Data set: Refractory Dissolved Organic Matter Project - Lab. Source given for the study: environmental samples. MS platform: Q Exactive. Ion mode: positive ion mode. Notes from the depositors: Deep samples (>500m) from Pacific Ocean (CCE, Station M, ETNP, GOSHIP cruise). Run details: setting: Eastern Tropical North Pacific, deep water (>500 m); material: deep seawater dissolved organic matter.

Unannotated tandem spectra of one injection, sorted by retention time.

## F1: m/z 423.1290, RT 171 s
331.1314,9|345.1075,16|349.1421,12|359.1223,15|363.1186,15|363.1512,13|373.1018,8|373.1387,9|377.1344,26|377.1723,14|387.1170,12|387.1523,11|391.1108,23|391.1501,18|395.1483,7|405.1223,37|405.1703,34|423.1291,100

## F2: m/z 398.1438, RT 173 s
292.1164,6|302.1010,6|306.0985,6|306.1301,5|316.1195,5|320.1132,11|334.1290,12|335.1107,5|338.1240,11|348.1061,9|352.1394,13|352.1764,5|362.1236,12|362.1608,18|366.1159,17|380.0973,6|380.1340,21|380.1717,100

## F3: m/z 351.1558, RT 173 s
261.1247,2|277.1190,3|291.0992,3|291.1357,4|301.1198,2|305.1177,5|305.1449,5|306.1368,3|307.1676,2|315.1329,2|319.0958,3|319.1313,8|323.1257,2|333.1100,8|333.1472,15|333.1853,2|334.1315,3|351.1583,100

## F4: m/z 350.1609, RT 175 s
261.1235,25|277.1173,22|287.1000,14|289.1203,13|291.0964,20|291.1329,28|292.1168,13|301.1178,14|305.1120,45|305.1487,39|306.1325,16|319.0928,16|319.1284,59|323.1249,15|333.1070,56|333.1437,93|334.1286,21|350.1600,100

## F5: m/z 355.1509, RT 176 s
246.0757,11|250.1079,19|260.0905,13|264.0828,18|264.1231,15|278.1012,37|282.0946,20|292.1172,42|293.1009,12|296.1123,36|306.0972,28|310.1270,47|320.1120,38|320.1491,20|324.1059,63|338.0854,18|338.1227,100|338.1594,41

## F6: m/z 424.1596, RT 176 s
319.1277,14|329.1086,15|333.1046,18|343.1221,13|347.1223,38|351.1168,19|361.1379,25|363.1514,12|365.1328,42|375.1183,43|379.1095,17|379.1500,38|380.1294,19|389.1329,35|393.1281,61|393.1676,16|407.1440,100|407.1839,19

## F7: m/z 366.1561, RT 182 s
289.1201,18|293.1148,15|303.1348,12|304.1195,10|305.1476,12|307.1313,38|317.1151,20|321.1088,11|321.1466,35|322.1259,16|331.1271,18|335.1267,56|335.1631,14|349.1053,15|349.1419,100|349.1788,25|350.1245,15|366.1583,78

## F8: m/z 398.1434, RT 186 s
292.1154,23|302.1023,25|306.0935,26|306.1357,20|316.1162,21|320.1129,47|324.1072,18|334.1274,46|338.1238,44|348.1085,44|352.1391,54|362.1237,48|362.1596,24|366.1194,57|366.1537,18|380.1298,100|380.1752,52|398.1431,70

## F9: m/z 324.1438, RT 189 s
124.0752,21|221.1284,18|247.1106,19|251.1065,24|262.1057,20|265.1200,58|275.1028,23|279.1043,15|279.1360,53|280.1169,44|289.1180,15|290.1024,20|293.1155,80|293.1516,16|307.1310,100|307.1674,37|308.1149,42|324.1478,31

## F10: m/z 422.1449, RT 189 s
345.1459,24|349.1396,26|359.1209,23|363.1189,38|363.1578,34|377.1330,38|377.1716,38|387.1559,26|390.1616,23|391.1106,37|391.1512,74|404.2092,25|405.1245,45|405.1681,100|405.2069,34

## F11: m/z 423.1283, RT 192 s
345.1064,8|349.1399,10|359.1231,7|363.1201,8|363.1568,12|373.1406,7|376.2116,8|377.1339,9|377.1716,11|379.1876,9|391.1125,7|391.1501,18|404.1349,9|404.2099,9|405.1269,9|405.1672,32|405.2063,9|423.1316,100

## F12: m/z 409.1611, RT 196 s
331.1306,36|335.1253,30|349.1403,48|359.1228,62|363.1567,34|373.1424,31|377.1332,67|377.1737,40|391.1519,100|391.1935,56

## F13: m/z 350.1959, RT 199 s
273.1250,2|277.1182,5|287.1305,3|288.1220,3|291.0976,4|291.1337,9|301.1184,4|305.1130,4|305.1494,8|306.1333,4|307.1630,3|319.0941,4|319.1294,17|333.1074,6|333.1449,22|333.1828,4|334.1262,5|350.1972,100

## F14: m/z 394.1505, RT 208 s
317.1119,58|321.1076,28|321.1447,35|335.1230,54|349.1395,73|349.1766,41|363.1230,78|363.1550,89|377.1326,100|377.1734,85|394.1478,91

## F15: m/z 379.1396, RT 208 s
319.1284,45|333.1465,44|346.1639,33|347.1240,57|347.1625,76|361.1400,100|361.1783,62

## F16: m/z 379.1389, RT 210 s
319.1303,40|333.1425,42|347.1237,51|347.1607,45|360.1390,48|360.1815,42|361.1393,87|361.1772,100

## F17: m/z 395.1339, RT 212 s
303.1341,4|317.1123,5|317.1486,5|321.1098,5|321.1464,6|331.1293,5|335.1263,14|335.1622,5|345.1133,4|345.1470,4|349.1399,9|349.1793,4|359.1602,5|363.1184,10|363.1578,15|377.1342,19|377.1722,19|395.1383,100

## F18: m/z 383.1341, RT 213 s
262.1083,11|292.1191,11|304.1179,13|309.1460,11|319.1285,11|322.1298,17|323.1296,20|336.1450,20|337.1425,12|350.1224,19|351.1202,32|351.1581,24|364.1413,26|364.1769,19|364.2134,13|365.1358,30|365.1708,36|383.1331,100

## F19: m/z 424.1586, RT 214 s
379.1548,67|393.1310,55|393.1680,65|406.1557,63|407.1404,100|407.1858,65

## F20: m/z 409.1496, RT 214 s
317.1156,4|335.1248,5|335.1608,3|349.1402,8|359.1254,8|363.1204,3|363.1576,8|363.1956,3|365.1294,4|373.1368,3|373.9387,3|376.1448,4|377.1359,11|377.1741,5|391.1030,3|391.1512,17|391.1909,9|409.1555,100

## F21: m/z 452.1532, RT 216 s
281.1150,34|315.1335,65|345.1471,28|346.1314,37|361.1410,39|362.1217,21|379.1537,29|389.1323,33|392.1340,41|403.1507,36|406.1514,32|407.1453,30|420.1334,45|421.1620,68|434.1541,61|435.1796,100|435.2201,35|452.1584,82

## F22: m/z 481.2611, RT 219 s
316.1185,1|358.1308,1|403.1540,2|404.1388,1|407.1465,1|417.1691,1|419.1377,1|419.1802,1|421.1635,2|431.1444,2|435.1774,2|436.1661,1|445.1617,2|449.1546,4|463.1270,1|463.1705,4|464.1504,2|481.2635,100

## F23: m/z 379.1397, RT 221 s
168.9995,20|177.0550,18|182.8653,18|206.1857,20|235.9696,18|301.1201,30|305.1126,20|318.1707,18|319.1308,77|319.1676,40|333.1492,44|333.1830,21|346.1694,29|347.1280,75|347.1602,82|360.1465,21|361.1452,90|361.1741,100

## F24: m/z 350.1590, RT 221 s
248.1269,16|259.1057,24|273.1151,16|277.1177,30|280.1520,15|287.1248,19|291.1321,44|305.1126,15|305.1481,37|306.1326,27|315.1256,18|319.0931,16|319.1283,95|323.1601,25|333.1432,92|333.1804,21|334.1271,37|350.1606,100

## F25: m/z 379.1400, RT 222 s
319.1658,44|333.1454,60|347.1252,81|347.1614,67|360.1456,49|361.1425,78|361.1767,100

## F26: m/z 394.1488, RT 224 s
335.1265,61|349.1417,47|363.1202,72|363.1575,100|377.1327,62|377.1742,86

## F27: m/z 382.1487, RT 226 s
290.1024,18|304.1164,16|322.1273,25|323.1245,19|323.1605,16|350.1205,32|351.1222,17|351.1604,23|364.1390,35|364.1766,16|365.1347,25|365.1721,36|382.1456,100

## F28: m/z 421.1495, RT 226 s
85.9877,2|127.1241,2|138.1143,2|186.1330,2|243.1906,2|284.7188,2|317.0319,2|343.1320,3|357.1473,2|361.1406,4|361.1768,2|371.1227,2|375.1569,4|389.1334,4|389.1726,7|403.1474,8|403.1894,3|421.1558,100

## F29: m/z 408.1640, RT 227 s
363.1562,51|377.1343,89|377.1727,57|391.1464,100|391.1879,52

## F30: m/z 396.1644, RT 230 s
291.1329,22|301.1099,17|305.1139,29|319.1314,37|320.1150,23|323.1263,35|333.1439,63|334.1318,23|337.1412,65|347.1259,45|348.1100,17|351.1566,89|352.1400,27|365.1372,100|365.1753,31|379.1510,90|379.1968,34|396.1702,28

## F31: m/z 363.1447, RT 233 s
257.1148,20|285.1158,24|289.1194,30|299.1257,23|302.1376,20|303.1312,74|317.1448,50|318.1330,24|319.1632,20|321.1468,20|331.0906,20|331.1280,98|331.1644,31|335.1594,32|345.1027,20|345.1420,100|345.1815,34|346.1286,25

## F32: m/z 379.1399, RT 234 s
319.1299,53|333.1473,55|347.1253,93|347.1569,100|361.1457,67|361.1798,79

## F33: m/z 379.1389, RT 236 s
319.1310,50|347.1246,62|347.1625,100|361.1401,70|361.1787,83

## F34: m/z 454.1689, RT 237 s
114.0906,4|209.1635,9|210.1674,9|228.1582,4|229.1616,5|322.2465,12|323.2516,31|324.2552,10|341.2620,7|381.1352,3|395.1472,4|408.1643,3|423.1414,3|423.1744,3|436.3348,100|437.1525,3|437.2024,5|437.3375,38

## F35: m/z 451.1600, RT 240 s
53.9817,3|87.1121,2|97.1362,2|128.0705,2|320.9689,3|360.1100,2|373.1426,4|389.1644,4|391.1918,4|408.3222,2|414.1249,3|419.1444,4|419.1869,4|422.7223,3|423.1209,2|433.1125,4|433.1575,6|451.1659,100

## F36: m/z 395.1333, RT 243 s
317.1493,22|321.1448,36|333.1318,20|335.1228,39|335.1608,43|345.1427,28|349.1414,36|349.1770,29|350.1595,25|363.1176,47|363.1554,100|377.1296,47|377.1703,82

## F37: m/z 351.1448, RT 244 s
182.0803,16|217.0853,17|231.1000,15|245.1147,23|273.1142,25|277.1193,69|287.1291,28|291.0947,15|291.1323,42|301.1198,16|305.1441,41|306.1336,27|315.1245,22|319.1289,100|319.1664,20|333.1427,79|333.1808,26|334.1292,23

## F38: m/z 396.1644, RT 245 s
184.0965,27|259.0949,20|301.1057,25|305.1144,26|319.1288,36|320.1125,20|323.1238,34|333.1403,20|337.1395,53|347.1214,36|351.1240,17|351.1609,35|352.1356,23|361.1350,25|365.1354,100|379.1537,66|379.1887,25|396.1630,36

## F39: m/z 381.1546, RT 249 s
303.1315,27|307.1277,35|320.1130,26|321.1098,28|321.1440,45|331.1295,29|335.1243,25|335.1587,34|348.1448,40|348.1807,24|349.1400,100|349.1779,45|362.1256,53|362.1624,39|362.1960,35|363.1196,27|363.1559,94|363.1959,47

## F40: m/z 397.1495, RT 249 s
184.0963,32|217.0844,24|259.0960,20|273.1122,20|291.1219,24|301.1033,23|319.1272,39|323.1263,40|323.1631,20|333.1383,28|337.1414,58|347.1250,37|351.1617,35|365.1354,100|365.1741,35|379.1512,60|379.1982,39|380.1306,24

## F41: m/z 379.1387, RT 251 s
319.1288,8|347.1306,7|347.1606,8|361.1396,6|361.1769,8|379.1427,100

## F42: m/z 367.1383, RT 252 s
201.0894,7|219.0988,7|243.1008,9|261.1084,7|289.1096,10|293.1143,10|293.1497,12|303.1213,8|307.1286,14|307.1657,8|317.1129,9|321.1442,14|335.1259,31|335.1620,20|348.1476,7|349.1404,22|349.1801,14|367.1424,100

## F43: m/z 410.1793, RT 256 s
171.0882,20|287.1283,32|333.1482,39|336.1826,34|337.1396,20|351.1234,30|351.1606,48|361.1439,39|365.1751,47|366.1573,44|367.1360,45|379.1102,38|379.1529,100|379.1903,33|383.1581,46|393.1689,71|393.2074,28|410.1758,78

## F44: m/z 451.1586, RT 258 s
80.0720,2|108.9451,2|149.0354,2|198.0094,2|233.9775,2|293.9655,2|317.1026,2|328.1244,2|351.3890,2|352.8518,2|359.0858,2|373.1452,3|389.1578,3|405.1674,2|407.1742,3|419.1442,3|419.1863,4|451.1645,100

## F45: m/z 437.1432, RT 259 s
57.9153,34|90.9023,36|110.0343,43|119.0253,32|134.0005,33|235.9501,34|279.1347,34|311.1535,32|339.8672,41|376.7115,32|377.1332,72|377.1718,78|387.1584,41|393.1537,60|405.1654,71|414.7528,34|419.1335,80|419.1783,100

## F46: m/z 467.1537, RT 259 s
60.0124,2|61.9375,2|87.1223,2|105.0953,2|111.9939,2|435.1294,3|448.1602,4|448.2334,4|449.1429,4|449.1933,4|467.1495,100

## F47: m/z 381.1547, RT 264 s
233.1157,4|303.1300,6|307.1285,9|319.1168,4|320.1494,7|321.1440,10|330.1325,4|331.1276,6|335.1581,7|348.1419,7|349.1389,20|349.1772,8|353.1374,5|362.1594,5|363.1066,4|363.1549,18|363.1938,8|381.1576,100

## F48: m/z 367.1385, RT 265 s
215.1056,29|243.1004,38|245.1159,26|247.0928,27|261.1099,47|271.0940,32|289.1098,35|293.1154,34|293.1497,32|303.1265,38|307.1290,62|321.1445,53|331.1524,25|334.1276,28|335.1266,100|335.1623,63|349.1404,81|349.1812,52

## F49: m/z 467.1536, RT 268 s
50.9309,3|72.0370,2|85.0016,2|88.8914,2|143.0369,3|191.8533,3|255.1385,3|280.3387,3|349.8322,3|374.0532,3|407.1871,3|467.1483,100

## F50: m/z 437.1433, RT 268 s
60.0556,1|128.1381,2|128.8974,1|149.9960,2|228.0715,2|257.1521,2|305.2565,1|363.1553,3|375.1447,2|377.1349,3|387.1123,2|387.1583,3|389.8488,1|405.1219,4|405.1674,4|419.1342,5|419.1812,4|437.1380,100

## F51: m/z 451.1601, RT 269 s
152.0935,1|233.0801,1|283.1815,2|293.9390,2|325.1219,2|338.6895,2|389.1585,3|391.1485,2|407.1716,3|419.1439,3|424.9302,2|433.1127,2|433.1575,4|451.1623,100

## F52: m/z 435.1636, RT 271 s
109.8510,21|186.1370,22|205.7844,21|285.1071,21|357.1408,20|359.1557,22|361.1382,42|368.1533,32|371.1580,22|373.1276,25|375.1526,55|375.1915,29|389.1702,53|391.1366,47|391.1771,30|403.1487,100|417.1165,41|417.1587,90

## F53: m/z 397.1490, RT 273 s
217.0859,10|231.1020,12|259.0941,11|273.1094,17|301.1086,14|309.1482,10|319.1187,15|323.1273,19|323.1643,11|337.1396,24|347.1235,13|351.1599,22|365.1392,30|365.1790,12|369.1381,11|379.1522,27|379.1996,15|397.1517,100

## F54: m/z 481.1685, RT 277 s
115.0599,2|157.8292,2|199.2488,2|202.7791,2|268.0863,2|290.1107,2|351.1202,2|391.1383,2|403.1501,2|419.1709,4|421.1683,3|437.1811,3|449.1534,4|449.1990,4|453.1471,2|463.1656,6|463.2108,4|481.1728,100

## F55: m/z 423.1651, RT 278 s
405.1587,7|423.1695,100

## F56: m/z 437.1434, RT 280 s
405.1682,5|419.1262,5|419.1803,4|437.1371,100

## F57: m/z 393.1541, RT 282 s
255.1001,5|269.1161,6|273.1104,6|287.1270,9|301.1053,5|301.1424,5|315.1246,10|319.1286,5|329.1396,7|333.1409,12|343.1250,5|347.1519,10|357.1348,5|361.1374,14|361.1761,6|375.1501,16|375.1979,5|393.1554,100

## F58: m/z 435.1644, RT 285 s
403.1483,4|417.1551,6|435.1701,100

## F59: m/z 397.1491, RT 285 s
114.0911,59|231.1013,59|245.1156,65|259.0953,63|273.1114,71|277.1046,62|291.1214,58|301.1074,82|305.1041,55|315.1236,46|319.1199,95|323.1235,67|337.1383,93|347.1098,60|351.1629,70|365.1402,100|379.1514,78|379.1991,54

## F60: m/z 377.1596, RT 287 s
243.1364,4|257.1164,5|271.0943,4|271.1319,7|285.1106,4|285.1451,4|299.1292,7|303.1281,4|313.1447,7|317.1075,5|317.1446,9|331.1221,5|331.1584,9|345.1034,4|345.1435,12|359.1143,5|359.1543,13|377.1638,100
